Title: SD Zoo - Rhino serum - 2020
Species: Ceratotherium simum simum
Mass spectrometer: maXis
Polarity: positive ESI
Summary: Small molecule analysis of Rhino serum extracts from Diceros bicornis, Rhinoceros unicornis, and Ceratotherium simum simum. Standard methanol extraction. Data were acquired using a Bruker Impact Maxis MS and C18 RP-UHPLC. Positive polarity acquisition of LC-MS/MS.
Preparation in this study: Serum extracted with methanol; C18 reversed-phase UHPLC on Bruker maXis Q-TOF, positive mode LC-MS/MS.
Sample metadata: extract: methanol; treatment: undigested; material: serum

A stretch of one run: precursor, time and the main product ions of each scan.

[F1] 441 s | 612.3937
(89.059, 0.050)
(123.040, 0.034)
(124.047, 0.028)
(133.084, 0.029)
(161.117, 0.028)
(169.110, 0.030)
(195.098, 0.031)
(237.107, 0.031)
(251.123, 0.037)
(277.150, 0.030)
(295.148, 0.050)
(592.380, 0.030)
(609.338, 0.088)
(610.347, 0.046)
(610.634, 0.036)
(612.389, 1.000)

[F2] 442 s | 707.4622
(85.064, 0.036)
(87.042, 0.026)
(89.061, 0.062)
(99.079, 0.036)
(101.060, 0.047)
(103.074, 0.032)
(123.042, 0.031)
(133.085, 0.064)
(134.090, 0.024)
(143.106, 0.042)
(147.098, 0.051)
(177.109, 0.028)
(178.106, 0.024)
(193.084, 0.024)
(195.096, 0.038)
(237.106, 0.029)
(309.127, 0.035)
(323.146, 0.026)
(704.084, 0.024)
(704.431, 0.043)
(704.763, 0.035)
(707.455, 1.000)

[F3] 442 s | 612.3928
(85.065, 0.047)
(89.060, 0.049)
(101.060, 0.033)
(123.039, 0.041)
(123.079, 0.053)
(133.083, 0.054)
(137.061, 0.033)
(197.077, 0.069)
(211.092, 0.033)
(239.123, 0.032)
(311.144, 0.048)
(343.223, 0.029)
(346.233, 0.034)
(431.256, 0.038)
(609.331, 0.177)
(609.391, 0.101)
(610.337, 0.080)
(610.383, 0.034)
(610.883, 0.029)
(612.393, 1.000)

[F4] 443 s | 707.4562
(89.059, 0.042)
(101.061, 0.048)
(103.075, 0.038)
(123.042, 0.033)
(133.088, 0.047)
(137.054, 0.022)
(143.103, 0.031)
(147.101, 0.037)
(193.088, 0.019)
(196.864, 0.019)
(199.094, 0.021)
(267.118, 0.020)
(311.143, 0.030)
(353.153, 0.019)
(459.227, 0.019)
(664.752, 0.022)
(685.780, 0.024)
(686.424, 0.025)
(704.441, 0.023)
(705.450, 0.019)
(707.452, 1.000)

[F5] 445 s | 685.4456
(89.061, 0.042)
(103.077, 0.038)
(123.040, 0.029)
(133.086, 0.033)
(143.107, 0.068)
(147.100, 0.064)
(158.092, 0.026)
(245.115, 0.027)
(251.124, 0.032)
(271.153, 0.028)
(437.196, 0.027)
(683.335, 0.027)
(683.412, 0.038)
(683.919, 0.043)
(685.443, 1.000)

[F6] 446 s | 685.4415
(89.061, 0.023)
(123.038, 0.017)
(129.089, 0.019)
(133.085, 0.033)
(137.055, 0.015)
(139.073, 0.015)
(147.101, 0.019)
(181.081, 0.022)
(197.079, 0.019)
(211.088, 0.017)
(237.107, 0.032)
(247.096, 0.016)
(251.120, 0.020)
(267.120, 0.015)
(595.364, 0.015)
(664.425, 0.023)
(682.432, 0.037)
(683.339, 0.031)
(685.440, 1.000)

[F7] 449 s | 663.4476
(85.066, 0.520)
(89.062, 0.714)
(103.078, 0.640)
(123.043, 0.543)
(133.086, 1.000)
(143.105, 0.657)
(147.101, 0.669)
(177.112, 0.628)
(195.098, 0.703)
(251.125, 0.543)
(301.163, 0.480)
(345.237, 0.445)
(475.288, 0.509)
(561.348, 0.720)
(601.357, 0.434)
(642.401, 0.434)
(660.072, 0.680)
(660.422, 0.714)
(661.448, 0.537)

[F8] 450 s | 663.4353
(89.058, 0.023)
(101.059, 0.027)
(103.075, 0.030)
(123.045, 0.022)
(131.070, 0.027)
(133.088, 0.033)
(143.105, 0.046)
(147.104, 0.037)
(173.120, 0.018)
(177.109, 0.027)
(185.117, 0.020)
(197.078, 0.019)
(235.091, 0.019)
(569.344, 0.026)
(642.911, 0.018)
(660.408, 0.028)
(661.345, 0.024)
(663.431, 1.000)

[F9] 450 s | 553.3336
(163.073, 0.064)
(177.090, 0.071)
(181.083, 0.081)
(193.084, 0.071)
(195.099, 0.107)
(221.120, 0.060)
(223.096, 0.055)
(237.107, 0.060)
(251.125, 0.054)
(441.212, 0.066)
(550.639, 0.109)
(553.334, 1.000)

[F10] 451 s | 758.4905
(87.047, 0.029)
(129.090, 0.034)
(133.086, 0.032)
(192.125, 0.027)
(213.110, 0.027)
(291.155, 0.026)
(357.159, 0.026)
(758.488, 1.000)

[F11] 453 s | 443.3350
(95.086, 0.025)
(123.042, 0.131)
(123.080, 0.030)
(133.099, 0.028)
(197.072, 0.024)
(235.133, 0.030)
(237.108, 0.039)
(251.121, 0.031)
(253.146, 0.029)
(261.135, 0.044)
(283.119, 0.025)
(323.166, 0.027)
(443.334, 1.000)

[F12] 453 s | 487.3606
(91.055, 0.042)
(133.101, 0.139)
(149.095, 0.057)
(209.080, 0.036)
(225.071, 0.036)
(487.362, 1.000)
